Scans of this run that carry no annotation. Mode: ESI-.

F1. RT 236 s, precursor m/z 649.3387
152.9916: 100
315.0435: 100
433.2256: 50
544.2515: 50

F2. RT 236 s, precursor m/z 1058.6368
94.9216: 33
119.9409: 33
544.2581: 33
598.1121: 33
649.3222: 100
1020.6053: 33
1022.5994: 67
1022.6354: 33

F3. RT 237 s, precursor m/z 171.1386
43.0225: 26
59.0142: 7
83.9312: 7
87.0112: 7
89.0281: 100

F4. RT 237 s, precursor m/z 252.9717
43.0031: 25
61.9856: 25
89.0228: 75
119.0332: 25
122.0321: 25
147.0338: 75
160.9376: 50
162.9456: 25
180.8558: 25
192.0520: 100
198.9438: 25

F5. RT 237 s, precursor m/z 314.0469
61.9879: 25
111.0334: 75
114.0174: 25
137.0477: 50
149.0529: 50
168.0740: 50
180.0517: 100
182.0653: 50
223.9546: 25

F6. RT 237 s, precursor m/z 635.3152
152.9968: 9
240.9991: 9
421.2396: 9
455.2553: 9
508.2038: 9
635.3127: 100

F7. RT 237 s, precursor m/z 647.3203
241.0144: 6
315.0235: 6
329.2389: 6
331.2434: 6
467.2477: 6
635.3021: 6
643.2781: 6
645.2646: 13
645.3004: 39
645.3575: 6
647.3115: 100

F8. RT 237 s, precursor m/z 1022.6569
645.2825: 3
645.3325: 3
647.3187: 13
647.3508: 10
946.8776: 3
1022.6534: 100

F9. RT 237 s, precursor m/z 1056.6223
645.3111: 7
647.3008: 7
996.6641: 7
1020.6099: 7
1020.6592: 7
1022.6534: 72
1022.6983: 33
1022.7163: 7
1023.6467: 13
1023.6692: 7
1056.6230: 100

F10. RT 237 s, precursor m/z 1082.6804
556.4116: 5
996.6241: 5
1019.4072: 5
1019.4341: 5
1022.5860: 10
1022.6444: 100
1023.6062: 5
1023.6602: 10
1023.6782: 5
1056.5454: 5
1056.6322: 20
1057.6053: 5

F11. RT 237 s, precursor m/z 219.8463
84.0471: 5
89.0056: 36
91.0226: 100
166.8720: 10
201.8280: 5

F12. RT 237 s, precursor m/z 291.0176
42.9985: 33
46.9988: 67
71.0144: 33
74.0248: 67
89.0268: 33
98.0561: 33
111.0186: 33
111.0601: 67
113.0696: 100
115.0189: 67
118.9290: 33
126.0586: 33
127.0260: 33
155.0808: 67
156.9430: 67
160.8431: 33
174.9542: 33
176.9822: 33
181.0486: 33
187.0340: 33
187.0436: 67
187.0648: 67
197.0813: 33
199.0192: 67
199.0747: 67
201.0263: 33
219.0090: 33
236.9589: 33
254.9668: 67
277.0686: 33

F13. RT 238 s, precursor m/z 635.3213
78.9583: 4
92.9226: 4
152.9986: 12
241.0079: 8
307.2633: 16
315.0460: 12
319.2725: 8
443.2413: 4
443.2591: 8
455.2493: 4
471.9583: 4
519.2230: 4
591.2522: 4
591.2726: 4
623.3035: 100
624.3212: 12
624.3387: 4
633.3098: 4
635.3163: 65

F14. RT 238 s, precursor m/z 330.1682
61.9867: 13
89.0214: 40
98.0240: 13
111.0259: 13
114.0218: 27
115.0218: 100
143.1124: 13
157.1295: 13
159.0482: 54
177.0512: 13
200.1386: 27
214.1453: 13
226.1530: 13
240.0466: 27
247.9834: 13
249.0710: 54
249.0954: 27
249.9855: 13
257.9120: 13
258.9149: 13
300.1544: 13

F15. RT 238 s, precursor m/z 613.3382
152.9932: 62
192.0500: 15
241.0099: 31
255.2314: 31
297.2597: 15
315.0408: 31
433.2516: 31
571.2450: 15
571.2953: 100
611.4083: 15

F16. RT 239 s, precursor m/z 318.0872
61.9856: 45
61.9911: 15
74.0212: 15
98.0630: 15
111.0215: 15
113.0725: 30
115.0248: 100
116.9284: 15
150.0288: 15
155.0842: 45
162.8397: 15
187.0416: 45
187.0685: 30
189.0281: 15
189.0416: 30
192.0461: 15
199.0567: 15
217.0503: 15

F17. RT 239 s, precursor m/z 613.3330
152.9915: 15
241.0120: 5
293.2349: 5
293.2541: 10
297.2669: 5
315.0508: 10
433.2604: 5
609.2872: 30
610.2935: 5
613.3242: 100

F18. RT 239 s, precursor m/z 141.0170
59.0174: 100

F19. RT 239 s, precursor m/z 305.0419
61.9867: 45
84.0522: 22
89.0042: 22
89.0281: 11
91.0239: 100
100.0039: 11
185.0522: 22
192.0481: 45
192.0637: 22
232.9141: 11

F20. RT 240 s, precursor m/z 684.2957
152.9881: 3
597.2841: 3
597.3081: 3
597.4283: 3
599.3119: 100
600.3030: 3
600.3271: 6
600.3409: 3
611.3112: 9
611.3286: 3
657.2844: 12
657.3168: 3

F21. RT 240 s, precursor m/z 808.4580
255.2337: 6
597.2944: 6
599.3188: 79
600.2996: 6
611.3112: 6
684.2494: 6
684.2788: 12
737.3884: 6
749.3527: 18
749.3874: 24
808.4560: 100

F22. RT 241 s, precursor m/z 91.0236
41.0034: 100
43.0215: 100
45.0230: 100

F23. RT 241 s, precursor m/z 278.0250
84.0393: 6
89.0134: 13
89.0293: 6
91.0238: 100
92.0266: 6
100.0094: 6
114.0278: 19
115.0202: 25
116.0215: 19
119.0376: 25
119.0468: 6
120.0193: 6
122.0319: 13
122.0412: 19
142.0033: 6
147.0319: 32
149.0167: 6
157.0255: 6
158.0325: 6
158.0414: 6
162.0355: 13
187.0376: 19
188.0498: 25
190.0397: 13
191.0464: 6
192.0537: 19
200.0491: 6
220.0622: 6

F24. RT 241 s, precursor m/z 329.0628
89.0214: 14
91.0198: 14
100.9362: 14
115.0217: 100
123.0554: 68
123.0663: 27
167.0443: 27
169.0443: 14
172.0353: 27
172.0500: 27
185.0540: 14
213.0260: 14
283.0787: 14
329.0600: 14

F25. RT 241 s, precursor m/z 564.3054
144.0704: 4
156.0814: 4
169.0242: 4
174.0908: 4
187.0415: 4
192.0537: 4
258.1150: 11
277.0706: 4
283.9588: 4
367.0841: 4
534.2369: 4
534.2889: 100
535.2897: 7
546.2852: 11
564.3139: 28

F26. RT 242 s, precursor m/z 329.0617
61.9900: 67
89.0174: 33
91.0238: 67
115.0202: 100
123.0617: 100
148.9892: 67
151.0320: 100
167.0406: 67
167.0479: 67
167.0915: 33
169.0406: 33
172.0445: 67
172.0537: 33
185.0578: 67
186.9896: 67
214.9788: 33
283.0763: 67

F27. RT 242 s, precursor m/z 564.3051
115.0202: 5
130.0879: 5
144.0788: 5
185.0597: 5
236.0769: 10
243.1698: 5
258.1127: 10
362.2435: 5
475.2664: 5
534.2856: 100
535.2767: 5
535.3157: 5
546.2819: 15

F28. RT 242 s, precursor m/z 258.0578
59.0163: 16
71.0107: 8
84.0418: 8
89.0041: 16
89.0240: 66
91.0224: 100
93.0160: 16
100.0403: 16
119.0315: 8
166.8519: 8
166.8664: 25
168.8544: 8
180.0609: 8
183.8650: 8
184.8743: 25
201.8417: 49
203.8329: 90
219.8393: 16
219.8539: 25
221.8502: 16

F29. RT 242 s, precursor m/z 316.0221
61.9878: 75
74.0247: 75
100.0066: 75
123.0539: 50
125.0728: 25
140.0344: 25
147.0336: 50
153.0644: 25
159.0020: 25
167.0425: 25
185.0616: 100
192.0557: 50
201.8377: 25
286.1747: 25

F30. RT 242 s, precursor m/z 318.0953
61.9878: 32
71.0119: 16
80.9105: 16
83.0132: 32
89.0214: 16
115.0172: 48
117.9272: 16
157.0326: 32
157.0396: 16
185.0463: 16
187.0415: 100
189.0454: 16
192.0479: 16
199.0724: 16
217.0585: 64
318.0957: 16

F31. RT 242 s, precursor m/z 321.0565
43.0031: 4
91.0211: 4
115.0202: 4
147.0251: 4
151.0286: 11
162.0391: 4
185.0520: 7
187.0415: 11
191.0425: 4
192.0499: 100
283.0645: 15

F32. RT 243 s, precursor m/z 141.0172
59.0184: 100

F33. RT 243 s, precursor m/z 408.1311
71.0131: 33
85.0133: 67
113.0217: 33
115.0187: 33
145.0249: 67
145.0316: 67
157.0255: 33
187.0453: 100
192.0362: 33
192.0518: 100
207.0372: 33
217.0502: 100
220.0623: 33
246.0641: 33
307.0832: 100
318.0957: 100

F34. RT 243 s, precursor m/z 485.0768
185.0578: 100
207.0331: 23
236.0748: 11
307.0856: 11
318.1007: 11
485.0824: 11

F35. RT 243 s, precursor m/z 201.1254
43.0233: 28
59.0163: 70
88.0404: 14
89.0254: 100
115.0157: 14
164.8415: 42
164.8487: 14

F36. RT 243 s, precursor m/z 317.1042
114.0233: 100
142.0536: 50
156.0305: 50
186.0378: 50
187.0357: 50
216.0556: 50
226.9482: 50

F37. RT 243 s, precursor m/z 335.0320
92.9252: 33
111.0081: 33
111.0215: 33
115.0519: 33
186.0512: 33
187.0453: 100
277.0543: 33
277.0753: 100

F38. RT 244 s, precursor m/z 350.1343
61.9900: 100
92.9279: 100
119.0499: 100
192.0538: 100

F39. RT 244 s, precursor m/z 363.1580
59.0141: 50
92.9211: 50
108.9070: 50
146.0827: 100
207.0412: 50
217.1144: 50
277.1174: 50

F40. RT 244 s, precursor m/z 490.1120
187.0357: 33
192.0499: 100
236.0726: 33
307.0783: 67
408.1258: 33

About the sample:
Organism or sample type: Homo sapiens
Mass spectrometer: ABI Sciex 6600 TripleTOF
Sample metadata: material: Cultured cells; genotype: circLARP2 knockout; strain: PLC/PRF/5 (PLC) hepatocellular carcinoma cell line; chromatography: HILIC; ACQUITY UPLC BEH Amide (100 x 2.1mm,1.7um)
Project: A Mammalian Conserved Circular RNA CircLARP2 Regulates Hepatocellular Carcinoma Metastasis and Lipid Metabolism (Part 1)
